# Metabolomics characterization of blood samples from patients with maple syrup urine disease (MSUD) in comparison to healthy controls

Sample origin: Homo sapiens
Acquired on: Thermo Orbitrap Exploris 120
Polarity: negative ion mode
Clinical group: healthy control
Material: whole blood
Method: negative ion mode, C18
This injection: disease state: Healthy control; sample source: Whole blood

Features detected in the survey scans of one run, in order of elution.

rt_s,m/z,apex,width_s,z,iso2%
1,89.0244,3.0e5,2,-,-
2,80.9168,7.9e5,1,-,-
2,158.9391,5.5e5,5,-,-
3,78.9189,7.6e5,3,-,-
3,220.9602,3.6e5,2,-,-
4,80.9168,7.8e5,2,-,-
4,89.0244,2.7e5,7,-,-
4,176.9703,1.4e5,1,-,-
4,117.9287,3.1e5,4,-,-
5,78.9189,7.3e5,1,-,-
5,119.0354,5.6e4,1,-,-
6,160.9355,5.9e5,2,-,-
6,216.8538,5.0e5,1,-,-
6,120.0316,3.0e5,1,-,-
6,220.9602,3.5e5,3,-,-
8,158.9391,5.7e5,4,-,-
8,117.9287,3.1e5,4,-,-
8,176.9703,1.4e5,4,-,-
8,121.0156,9.0e4,4,-,-
9,80.9168,7.7e5,8,-,-
9,147.9589,1.6e5,9,-,-
10,120.0316,3.7e5,3,-,-
10,136.0265,6.2e4,15,-,-
10,160.9355,6.0e5,5,-,-
10,216.8538,5.1e5,9,-,-
10,159.9392,2.2e5,8,-,-
11,89.0244,2.7e5,3,-,-
11,203.0822,4.2e5,17,-,-
11,66.0098,1.6e5,6,-,-
11,100.9336,2.5e5,14,-,-
12,117.9288,2.9e5,2,-,-
12,176.9501,1.3e5,4,-,-
12,235.9661,5.0e4,12,-,-
13,235.9665,5.7e4,13,-,-
14,80.9168,7.7e5,2,-,-
14,220.9602,3.6e5,8,-,-
14,176.9501,1.3e5,1,1,-
14,135.0430,1.1e5,1,-,-
14,158.9394,5.3e5,1,-,-
14,117.9287,3.4e5,3,-,-
14,147.9588,1.5e5,3,-,-
14,120.0316,3.7e5,4,-,-
14,78.9189,7.8e5,6,-,-
14,121.0156,9.2e4,7,-,-
15,80.9168,7.9e5,3,-,-
15,160.9355,5.9e5,3,-,-
15,158.9391,5.6e5,3,-,-
15,159.9392,2.1e5,3,-,-
15,176.9501,1.2e5,2,-,-
15,216.8540,4.7e5,3,-,-
16,120.0316,4.0e5,2,-,-
16,89.0244,2.9e5,6,-,-
17,160.9355,5.8e5,2,-,-
17,174.9547,3.1e5,2,-,-
18,161.0456,1.1e5,3,1,-
18,163.9526,7.5e4,7,-,-
18,176.9501,1.3e5,2,-,-
18,159.9392,2.2e5,2,-,-
19,80.9168,7.9e5,3,-,-
19,158.9391,5.6e5,4,-,-
19,117.9287,3.3e5,5,-,-
20,119.0354,5.8e4,2,-,-
20,78.9189,8.1e5,6,-,-
20,160.9355,5.9e5,5,-,-
20,89.0244,3.0e5,2,-,-
21,174.9547,3.2e5,5,-,-
21,176.9703,1.6e5,2,-,-
21,121.0156,1.0e5,8,-,-
21,93.0208,2.2e5,1,-,-
21,120.0316,4.1e5,2,-,-
22,158.9391,5.9e5,3,-,-
23,176.9703,1.5e5,3,-,-
23,121.0300,4.9e4,1,-,-
23,220.9602,3.9e5,8,-,-
23,235.9666,4.3e4,9,-,-
24,117.9287,3.3e5,3,-,-
24,174.9547,3.3e5,1,-,-
24,321.8697,7.0e5,1,-,-
24,217.8539,5.8e5,1,1,-
24,214.8593,2.7e5,1,-,-
24,381.8906,2.3e5,1,-,-
24,587.8289,2.0e5,1,-,-
24,194.9059,1.4e5,1,-,-
24,218.8520,1.2e5,2,-,-
24,316.7791,1.1e5,1,-,-
24,109.0156,6.4e4,27,-,-
25,320.8718,5.5e5,1,-,-
25,419.9877,4.5e5,1,-,-
25,380.8929,3.7e5,1,-,-
25,438.9142,3.5e5,1,-,-
25,586.0220,2.5e5,1,-,-
25,322.8673,2.3e5,1,-,-
25,235.9792,1.9e5,1,-,-
25,344.8723,1.8e5,1,-,-
25,586.8314,1.5e5,1,-,-
25,382.8882,1.4e5,1,-,-
25,178.8847,1.3e5,1,-,-
25,552.8934,8.7e4,2,-,-
25,174.9340,6.4e4,1,-,-
25,302.9081,5.4e4,1,-,-
25,320.0624,8.1e5,2,1,-
25,159.9392,4.9e5,2,-,-
25,302.0519,3.8e5,2,-,-
25,326.9216,2.4e5,1,-,-
25,184.9853,2.2e5,1,-,-
25,143.9156,1.8e5,1,-,-
25,156.9447,1.7e5,2,-,-
25,114.9493,1.5e5,2,-,-
25,118.9269,9.3e4,6,-,-
25,270.9860,7.1e4,2,-,-
25,568.8584,6.9e4,1,-,-
25,286.9341,4.1e5,2,-,-
25,594.9898,3.8e5,2,-,-
25,306.9608,1.9e5,2,-,-
25,678.0386,1.4e5,2,-,-
25,344.9183,5.6e5,2,-,-
25,345.0029,4.4e5,2,-,-
25,432.9343,3.6e5,1,-,-
25,226.9963,3.2e5,2,-,-
25,696.0114,2.9e5,2,-,-
25,879.9197,2.8e5,2,1,-
25,697.0098,2.2e5,2,1,-
25,313.0532,1.7e5,2,-,-
25,878.9208,1.4e5,2,-,-
25,121.0156,1.2e5,5,-,-
25,118.0159,8.5e4,7,-,-
25,456.9791,8.5e4,1,-,-
26,246.9415,6.6e5,2,-,-
26,906.0508,4.4e5,2,1,-
26,687.9973,4.1e5,2,1,-
26,305.0627,4.1e5,2,-,-
26,78.9582,3.8e5,2,-,-
26,66.2382,3.6e5,2,-,-
26,621.1209,3.4e5,2,1,-
26,686.9994,2.6e5,2,-,-
26,368.9994,2.2e5,2,-,-
26,267.9005,1.7e5,2,-,-
26,678.9849,1.4e5,2,-,-
26,796.8705,1.1e5,2,-,-
26,122.9852,8.2e4,1,-,-
26,450.9451,8.2e5,2,-,-
26,579.0264,3.3e5,2,-,-
26,66.0098,3.2e5,13,-,-
26,289.0677,2.9e5,2,-,-
26,905.0527,2.5e5,2,-,-
26,304.0789,2.1e5,3,-,-
26,241.0120,1.7e5,2,-,-
26,148.9646,1.4e5,3,-,-
26,72.7704,1.2e5,2,-,-
26,574.9374,1.1e5,1,-,-
26,196.9760,1.1e5,2,-,-
26,154.9986,9.3e4,1,-,-
26,71.1216,9.2e4,2,-,-
26,66.2376,9.1e4,3,-,-
26,201.0710,9.1e4,3,-,-
26,70.1202,8.7e4,1,-,-
26,67.2167,7.9e4,2,-,-
26,396.9942,6.9e4,3,-,-
26,157.0982,6.3e4,1,-,-
26,377.0127,7.4e5,2,-,-
26,112.9372,6.2e5,1,-,-
26,72.7711,5.7e5,2,-,-
26,120.0316,5.2e5,16,-,-
26,87.0087,4.5e5,2,-,-
26,225.1245,4.5e5,6,-,-
26,359.0019,3.8e5,2,-,-
26,380.0151,2.2e5,2,-,-
26,285.9110,2.1e5,2,-,-
26,352.9680,2.1e5,2,-,-
26,211.0013,1.7e5,2,-,-
26,217.0162,1.4e5,1,-,-
26,203.1037,1.1e5,1,-,-
26,130.9986,1.0e5,2,-,-
26,88.0396,1.0e5,1,-,-
27,273.0728,6.4e5,2,-,-
27,275.0174,5.5e5,2,-,-
27,405.0279,4.5e5,1,-,-
27,436.9562,3.1e5,2,-,-
27,288.9872,2.3e5,1,-,-
27,98.9558,2.2e5,1,-,-
27,350.0013,2.0e5,3,-,-
27,370.9787,2.0e5,1,-,-
27,524.9823,1.6e5,2,-,-
27,280.9196,1.5e5,1,-,-
27,354.0613,1.3e5,2,-,-
27,601.0684,1.1e5,1,-,-
27,138.9707,9.3e4,2,-,-
27,203.0866,6.5e4,3,-,-
27,247.0936,7.9e5,2,-,-
27,196.8947,5.8e5,1,-,-
27,88.9880,5.3e5,2,-,-
27,71.0138,3.2e5,2,-,-
27,247.0572,3.0e5,2,-,-
27,298.9301,2.7e5,1,-,-
27,551.1132,2.5e5,1,-,-
27,482.9612,2.5e5,1,-,-
27,353.8990,2.5e5,1,-,-
27,521.1026,2.5e5,1,-,-
27,338.0666,2.4e5,2,-,-
27,232.9395,2.0e5,2,-,-
27,306.9401,1.7e5,1,-,-
27,369.8761,1.6e5,1,-,-
27,393.0068,1.1e5,3,-,-
27,319.0076,7.9e4,1,-,-
27,233.0779,6.5e5,2,-,-
27,445.9683,4.0e5,1,-,-
27,304.9820,3.9e5,1,-,-
27,272.0000,3.3e5,2,-,-
27,444.9704,2.6e5,1,-,-
27,479.0920,2.2e5,2,-,-
27,359.0402,2.0e5,2,-,-
27,389.9533,1.8e5,1,-,-
27,295.8936,1.3e5,2,-,-
27,445.9778,7.5e5,1,-,-
27,434.9501,6.4e5,2,-,-
27,362.9288,4.6e5,1,-,-
27,194.9370,4.1e5,1,-,-
27,354.9838,3.0e5,2,-,-
27,318.5118,2.6e5,2,-,-
27,331.9479,2.2e5,1,-,-
27,287.9215,2.2e5,1,-,-
27,638.0307,1.7e5,1,-,-
27,399.0099,1.2e5,2,-,-
27,517.0009,1.2e5,1,-,-
27,289.9956,1.0e5,1,-,-
27,275.0884,8.5e4,2,-,-
27,122.0234,6.7e4,3,-,-
28,85.0294,8.1e5,2,-,-
28,266.9676,7.1e5,1,-,-
28,444.9801,6.9e5,1,-,-
28,427.0071,2.8e5,1,-,-
28,446.9749,2.1e5,1,-,-
28,319.0435,1.8e5,1,-,-
28,521.9836,1.5e5,1,-,-
28,88.0402,1.1e5,2,-,-
28,99.9258,7.7e5,1,-,-
28,343.9948,5.0e5,3,-,-
28,175.0360,4.9e5,1,-,-
28,161.0456,4.5e5,1,-,-
28,101.0244,4.2e5,1,-,-
28,138.8901,4.2e5,1,-,-
28,140.0118,4.1e5,1,-,-
28,98.0247,3.7e5,1,-,-
28,176.0023,3.4e5,1,-,-
28,197.8950,2.7e5,1,-,-
28,75.0087,2.2e5,2,-,-
28,300.0491,2.0e5,1,-,-
28,402.9952,1.5e5,2,-,-
28,128.0353,7.4e5,1,-,-
28,189.9889,7.4e5,1,-,-
28,369.9828,7.2e5,1,-,-
28,368.9849,6.1e5,2,-,-
28,193.0354,5.5e5,1,-,-
28,177.0405,4.4e5,1,-,-
28,354.9937,4.2e5,2,-,-
28,102.0561,3.1e5,1,-,-
28,147.9588,2.0e5,27,-,-
28,168.8576,8.2e5,1,-,-
28,425.0807,3.5e5,1,-,-
28,390.9527,2.4e5,1,-,-
29,166.8606,8.1e5,1,-,-
29,248.8637,5.8e5,1,-,-
29,237.0493,4.2e5,1,-,-
29,356.9922,3.6e5,2,-,-
29,374.9789,3.4e5,1,-,-
29,256.9342,7.8e5,1,-,-
29,288.8821,6.8e5,1,-,-
29,338.9372,6.6e5,2,-,-
29,120.9278,6.3e5,2,-,-
29,74.0247,6.3e5,2,-,-
29,356.8694,6.0e5,1,-,-
29,258.9312,5.8e5,2,-,-
29,426.9413,5.7e5,1,-,-
29,181.9660,5.5e5,1,-,-
29,446.8151,5.3e5,1,-,-
29,430.8410,5.2e5,1,-,-
29,436.9143,5.0e5,1,-,-
29,340.8955,5.0e5,1,-,-
29,498.8771,4.8e5,2,-,-
29,266.8347,4.7e5,1,-,-
29,364.8118,4.6e5,2,-,-
29,131.0462,4.2e5,2,-,-
29,358.8666,3.2e5,2,-,-
29,442.9168,3.1e5,1,-,-
29,242.9185,2.7e5,1,-,-
29,468.8622,8.1e5,1,-,-
29,266.9630,8.0e5,1,-,-
29,558.9361,7.9e5,1,-,-
29,282.9758,7.7e5,1,-,-
29,314.9240,7.3e5,1,-,-
29,452.8883,7.2e5,1,-,-
29,506.9462,7.1e5,1,-,-
29,454.8854,7.0e5,1,-,-
29,478.9301,6.8e5,1,-,-
29,434.9715,6.7e5,1,-,-
29,412.9009,6.5e5,1,-,-
29,298.9109,6.2e5,1,-,-
29,550.8654,6.1e5,1,-,-
29,494.9041,5.9e5,1,-,-
29,462.9174,5.7e5,1,-,-
29,470.8595,5.6e5,1,-,-
29,462.9563,5.1e5,1,-,-
29,446.9434,4.8e5,1,-,-
29,388.8565,4.8e5,1,-,-
29,284.9342,4.7e5,1,-,-
29,348.9661,4.7e5,1,-,-
29,396.8881,4.6e5,1,-,-
29,382.9115,4.3e5,1,-,-
29,566.8394,4.3e5,1,-,-
29,534.8915,4.0e5,1,-,-
29,532.9493,3.9e5,1,-,-
29,464.9145,3.9e5,1,-,-
29,552.8626,3.8e5,1,-,-
29,560.9333,3.8e5,1,-,-
29,604.9233,3.8e5,1,-,-
29,194.9887,3.6e5,1,-,-
29,184.9599,3.3e5,2,-,-
29,300.9083,3.1e5,1,-,-
29,568.8366,3.0e5,1,-,-
29,314.8848,2.3e5,1,-,-
29,274.8665,2.1e5,2,-,-
29,330.8981,2.0e5,2,-,-
29,333.0235,1.8e5,2,-,-
30,628.9676,7.4e5,1,-,-
30,499.0404,6.7e5,1,-,-
30,420.9720,6.6e5,1,-,-
30,532.9252,6.1e5,1,-,-
30,584.9386,6.1e5,1,-,-
30,516.9744,6.1e5,1,-,-
30,478.8910,5.5e5,1,-,-
30,508.8809,5.4e5,1,-,-
30,436.9460,5.2e5,1,-,-
30,365.0317,4.8e5,1,-,-
30,390.9429,4.5e5,1,-,-
30,292.9658,4.4e5,1,-,-
30,463.0089,4.1e5,1,-,-
30,656.9130,3.9e5,1,-,-
30,490.9710,3.9e5,1,-,-
30,588.9490,3.8e5,1,-,-
30,392.9932,3.7e5,1,-,-
30,450.9220,3.3e5,1,-,-
30,480.8886,3.3e5,1,-,-
30,614.9522,3.0e5,1,-,-
30,338.9292,2.9e5,2,-,-
30,308.9797,2.8e5,1,-,-
30,466.9617,2.5e5,2,-,-
30,426.8772,2.4e5,1,-,-
30,324.9536,2.1e5,1,-,-
30,308.9397,2.1e5,1,-,-
30,572.9745,1.9e5,2,-,-
30,148.9801,7.9e5,1,-,-
30,172.9858,7.7e5,1,-,-
30,128.9595,7.2e5,2,-,-
30,243.0389,6.6e5,1,-,-
30,254.9679,5.8e5,2,-,-
30,309.0681,4.9e5,1,-,-
30,218.9944,4.3e5,1,-,-
30,216.0280,3.8e5,1,-,-
30,410.9653,3.6e5,2,-,-
30,381.0058,3.5e5,1,-,-
30,205.0176,2.5e5,1,-,-
30,725.0113,2.4e5,1,-,-
30,164.9540,2.2e5,1,-,-
30,709.0387,7.7e5,1,-,-
30,687.0565,6.1e5,1,-,-
30,306.0666,5.0e5,1,-,-
30,677.0904,3.4e5,1,-,-
30,766.9969,3.3e5,1,-,-
30,177.0405,2.6e5,2,-,-
30,337.0544,6.8e5,1,-,-
30,655.1089,6.6e5,1,-,-
30,325.1253,4.8e5,1,-,-
30,359.1195,4.5e5,1,-,-
30,324.0468,4.4e5,1,-,-
30,531.0729,3.6e5,1,-,-
30,131.0826,3.3e5,3,-,-
30,277.0331,2.4e5,1,-,-
30,261.0591,2.4e5,1,-,-
30,435.0312,2.3e5,1,-,-
30,66.0098,1.9e5,24,-,-
31,85.0295,3.2e5,1,-,-
31,341.9994,2.9e5,1,-,-
31,311.1461,1.1e5,1,-,-
31,219.0455,9.3e4,2,-,-
31,271.1035,2.9e5,1,-,-
31,325.1618,2.0e5,1,-,-
31,287.0522,2.0e5,1,-,-
31,169.0118,3.7e5,1,-,-
31,220.0826,2.9e5,3,-,-
31,102.0560,2.1e5,1,-,-
31,241.0929,1.7e5,1,-,-
31,210.0384,5.8e5,1,-,-
31,185.9939,4.6e5,1,-,-
31,236.0653,3.2e5,1,-,-
31,565.9265,2.8e5,2,-,-
31,116.0353,2.2e5,1,-,-
31,215.0383,1.6e5,2,-,-
31,643.9112,1.6e5,2,-,-
31,659.8853,1.2e5,2,-,-
31,300.0395,1.1e5,1,-,-
